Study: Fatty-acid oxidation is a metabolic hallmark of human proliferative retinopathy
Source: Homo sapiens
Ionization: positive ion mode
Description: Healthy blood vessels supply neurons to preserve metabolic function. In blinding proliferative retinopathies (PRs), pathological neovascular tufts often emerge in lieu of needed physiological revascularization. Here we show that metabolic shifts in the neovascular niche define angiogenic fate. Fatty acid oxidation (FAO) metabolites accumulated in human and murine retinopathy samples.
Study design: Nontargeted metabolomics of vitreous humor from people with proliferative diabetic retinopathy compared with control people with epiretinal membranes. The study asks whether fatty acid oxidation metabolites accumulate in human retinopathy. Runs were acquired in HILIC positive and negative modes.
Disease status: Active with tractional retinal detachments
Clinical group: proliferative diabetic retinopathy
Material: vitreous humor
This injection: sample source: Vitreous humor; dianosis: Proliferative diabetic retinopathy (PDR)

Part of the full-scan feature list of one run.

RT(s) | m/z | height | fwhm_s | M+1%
123 | 155.107 | 4.3e6 | 4 | 7
123 | 109.101 | 3.1e6 | 5 | 9
123 | 123.080 | 8.4e6 | 4 | 7
123 | 298.274 | 5.8e6 | 3 | 15
123 | 280.263 | 4.9e6 | 3 | 18
123 | 199.180 | 4.3e6 | 3 | 11
123 | 256.227 | 2.9e6 | 3 | 14
123 | 97.065 | 2.7e6 | 4 | -
123 | 384.077 | 2.5e6 | 2 | -
123 | 183.102 | 2.5e6 | 3 | 13
124 | 152.071 | 1.4e8 | 3 | 9
124 | 228.196 | 4.6e7 | 3 | 13
124 | 226.180 | 1.9e7 | 3 | 13
124 | 244.191 | 6.8e6 | 3 | 12
124 | 193.159 | 5.0e6 | 3 | 13
124 | 211.169 | 4.7e6 | 3 | 14
124 | 328.321 | 3.2e6 | 3 | 21
124 | 175.148 | 2.6e6 | 3 | 12
125 | 158.027 | 5.7e6 | 6 | 5
125 | 140.107 | 3.6e6 | 9 | 8
126 | 215.093 | 3.1e6 | 6 | 5
133 | 152.071 | 1.2e7 | 3 | -
134 | 124.087 | 3.3e6 | 10 | -
134 | 152.071 | 1.1e7 | 8 | -
143 | 124.087 | 5.9e6 | 4 | -
145 | 124.087 | 1.6e7 | 4 | 6
146 | 256.227 | 3.1e6 | 3 | 14
147 | 228.196 | 5.6e7 | 2 | 15
147 | 211.169 | 5.9e6 | 2 | 12
147 | 193.159 | 5.6e6 | 2 | 14
147 | 175.148 | 3.3e6 | 2 | 12
147 | 199.180 | 2.5e6 | 2 | 11
147 | 226.180 | 1.7e7 | 3 | 14
147 | 244.191 | 6.9e6 | 3 | 13
151 | 141.041 | 3.5e6 | 5 | -
153 | 109.101 | 2.6e6 | 3 | -
154 | 155.107 | 4.9e6 | 4 | 10
155 | 141.041 | 5.9e6 | 2 | -
155 | 109.101 | 3.1e6 | 6 | 8
156 | 172.133 | 9.3e6 | 7 | 10
156 | 141.041 | 7.0e6 | 2 | -
160 | 171.149 | 4.1e6 | 10 | 10
162 | 121.028 | 4.4e6 | 5 | 7
163 | 170.117 | 4.0e6 | 10 | 8
165 | 207.059 | 5.2e6 | 17 | 10
166 | 141.041 | 6.1e6 | 5 | -
166 | 184.046 | 3.8e6 | 56 | -
168 | 141.041 | 5.3e6 | 6 | -
170 | 151.006 | 4.7e6 | 7 | 4
174 | 162.066 | 3.0e6 | 12 | 7
178 | 113.034 | 4.9e6 | 3 | -
180 | 113.034 | 1.2e7 | 4 | -
182 | 113.035 | 1.4e7 | 2 | -
184 | 151.006 | 5.1e6 | 17 | -
185 | 113.034 | 1.6e7 | 3 | -
185 | 198.185 | 3.0e6 | 119 | -
188 | 220.118 | 2.1e7 | 13 | 10
193 | 113.034 | 1.9e7 | 6 | 5
198 | 113.035 | 1.2e7 | 3 | -
206 | 86.060 | 3.6e6 | 3 | -
207 | 115.050 | 4.0e6 | 3 | -
208 | 266.104 | 1.6e7 | 15 | 9
208 | 265.108 | 3.9e6 | 16 | 8
210 | 86.060 | 5.7e6 | 4 | -
212 | 115.050 | 1.6e7 | 6 | -
213 | 146.081 | 2.7e6 | 15 | -
214 | 86.060 | 6.1e6 | 10 | 4
215 | 345.110 | 3.9e6 | 16 | 14
217 | 115.050 | 1.8e7 | 6 | -
217 | 247.092 | 8.2e6 | 17 | -
221 | 115.050 | 1.7e7 | 4 | -
223 | 324.146 | 4.7e6 | 14 | 11
224 | 115.050 | 1.7e7 | 5 | 5
231 | 296.115 | 5.0e6 | 11 | 9
234 | 302.071 | 2.4e6 | 13 | 5
235 | 199.108 | 5.5e6 | 11 | -
240 | 151.096 | 4.0e6 | 12 | 7
242 | 155.045 | 4.6e6 | 2 | -
243 | 185.082 | 1.9e7 | 7 | 11
243 | 211.189 | 2.9e6 | 9 | -
244 | 155.045 | 1.2e7 | 2 | -
247 | 231.088 | 5.1e6 | 7 | 12
247 | 219.088 | 1.2e8 | 9 | 11
248 | 177.077 | 2.7e6 | 9 | -
249 | 191.045 | 3.6e6 | 8 | -
249 | 140.107 | 2.5e6 | 41 | -
251 | 267.059 | 5.1e6 | 8 | 10
251 | 169.035 | 1.8e7 | 2 | -
252 | 245.077 | 9.5e7 | 13 | 13
252 | 169.036 | 5.2e7 | 2 | -
252 | 155.045 | 2.3e7 | 4 | 7
252 | 210.059 | 6.6e6 | 13 | 3
252 | 227.066 | 2.5e6 | 13 | 17
253 | 209.056 | 6.9e7 | 13 | 1
253 | 179.045 | 1.7e7 | 13 | 8
253 | 144.065 | 2.4e6 | 12 | -
254 | 155.045 | 2.2e7 | 4 | -
255 | 170.039 | 4.1e6 | 4 | -
256 | 154.061 | 1.0e7 | 4 | -
259 | 169.036 | 9.3e7 | 10 | 0
259 | 140.107 | 3.4e6 | 24 | -
259 | 112.050 | 3.0e6 | 10 | -
259 | 170.039 | 5.1e6 | 8 | 2
260 | 141.041 | 2.6e6 | 10 | -
261 | 153.066 | 1.3e7 | 2 | -
263 | 153.066 | 2.8e7 | 4 | 8
266 | 130.159 | 4.3e6 | 5 | -
267 | 130.159 | 6.9e6 | 3 | -
268 | 134.045 | 3.3e6 | 7 | 5
268 | 176.055 | 2.5e6 | 7 | 6
269 | 130.159 | 8.3e6 | 3 | -
270 | 102.066 | 3.5e6 | 8 | 3
271 | 130.050 | 2.7e6 | 7 | -
273 | 130.050 | 1.2e7 | 2 | -
275 | 130.050 | 3.9e7 | 2 | -
275 | 140.107 | 3.7e6 | 4 | -
275 | 85.028 | 2.7e6 | 5 | -
276 | 84.044 | 2.7e6 | 3 | -
276 | 130.159 | 1.4e7 | 7 | 9
277 | 126.022 | 1.2e7 | 2 | -
277 | 168.032 | 3.4e6 | 2 | -
277 | 226.038 | 2.6e6 | 2 | -
277 | 198.043 | 2.5e6 | 2 | -
277 | 83.060 | 2.4e6 | 7 | -
277 | 130.050 | 6.1e7 | 3 | 6
277 | 247.108 | 1.1e7 | 3 | 13
277 | 147.076 | 6.2e6 | 4 | 6
277 | 136.076 | 4.2e6 | 6 | 8
278 | 265.118 | 3.6e8 | 8 | 14
278 | 130.050 | 6.3e7 | 6 | 6
278 | 248.092 | 2.0e7 | 8 | 12
278 | 129.066 | 1.1e7 | 7 | 4
278 | 310.176 | 6.2e6 | 4 | 18
279 | 158.027 | 8.6e6 | 14 | -
279 | 551.211 | 4.2e6 | 3 | 27
279 | 116.071 | 3.2e6 | 2 | 6
280 | 287.100 | 6.6e7 | 4 | 14
280 | 214.090 | 4.0e7 | 62 | 11
281 | 116.071 | 3.3e6 | 2 | 6
281 | 130.050 | 4.5e7 | 3 | -
281 | 198.185 | 2.9e6 | 22 | -
282 | 83.060 | 2.7e6 | 52 | -
282 | 130.050 | 4.3e7 | 4 | -
282 | 136.076 | 2.4e6 | 3 | -
285 | 243.134 | 3.1e6 | 6 | 12
286 | 141.000 | 2.4e6 | 34 | -
287 | 158.027 | 7.8e6 | 6 | -
287 | 151.061 | 5.1e6 | 2 | -
288 | 144.065 | 5.4e6 | 3 | 6
290 | 198.097 | 6.4e6 | 10 | 6
290 | 180.087 | 4.1e6 | 10 | 6
290 | 137.046 | 2.5e6 | 2 | -
290 | 145.049 | 2.4e6 | 11 | 7
290 | 203.053 | 2.3e7 | 16 | 6
290 | 144.066 | 5.7e6 | 5 | -
290 | 85.028 | 3.1e6 | 10 | 4
292 | 151.061 | 1.8e7 | 6 | 6
292 | 281.113 | 6.0e6 | 8 | 12
293 | 239.149 | 2.8e6 | 7 | 10
293 | 137.046 | 2.5e7 | 3 | 5
294 | 137.046 | 2.7e7 | 5 | 5
294 | 160.097 | 3.4e6 | 5 | 8
295 | 271.092 | 2.6e7 | 6 | 12
295 | 159.028 | 2.7e6 | 5 | 5
297 | 130.159 | 3.9e6 | 17 | -
297 | 263.074 | 3.6e6 | 10 | 8
298 | 198.185 | 3.1e6 | 9 | -
299 | 158.027 | 7.2e6 | 6 | 7
303 | 335.067 | 7.9e6 | 6 | 13
303 | 153.066 | 9.1e6 | 2 | -
304 | 153.066 | 2.5e7 | 3 | -
304 | 313.085 | 1.9e7 | 7 | 14
305 | 130.159 | 4.2e6 | 7 | -
306 | 154.050 | 3.6e6 | 5 | 6
306 | 136.039 | 3.3e6 | 4 | 7
306 | 175.048 | 3.3e6 | 5 | 6
307 | 153.066 | 2.2e7 | 4 | 8
308 | 198.185 | 3.0e6 | 9 | -
308 | 257.074 | 3.4e6 | 7 | 8
310 | 233.063 | 3.0e6 | 5 | 7
312 | 198.058 | 3.8e6 | 9 | 9
312 | 419.148 | 2.7e6 | 8 | 15
313 | 130.159 | 4.3e6 | 2 | -
314 | 215.093 | 3.3e6 | 4 | -
315 | 271.092 | 2.5e6 | 5 | 10
316 | 172.956 | 3.0e6 | 3 | 3
316 | 110.020 | 2.8e6 | 2 | -
316 | 257.113 | 5.6e6 | 5 | 12
317 | 283.175 | 4.7e6 | 6 | 12
317 | 98.512 | 3.3e6 | 3 | -
317 | 300.202 | 3.0e6 | 6 | 13
318 | 158.027 | 6.2e6 | 3 | -
323 | 158.027 | 6.2e6 | 9 | -
323 | 205.068 | 1.3e7 | 6 | 6
323 | 163.042 | 2.8e6 | 3 | 6
324 | 181.053 | 1.1e7 | 5 | 6
324 | 203.035 | 6.7e6 | 4 | 6
324 | 244.079 | 6.4e6 | 6 | 8
324 | 130.159 | 4.7e6 | 10 | -
324 | 227.175 | 1.2e8 | 4 | 13
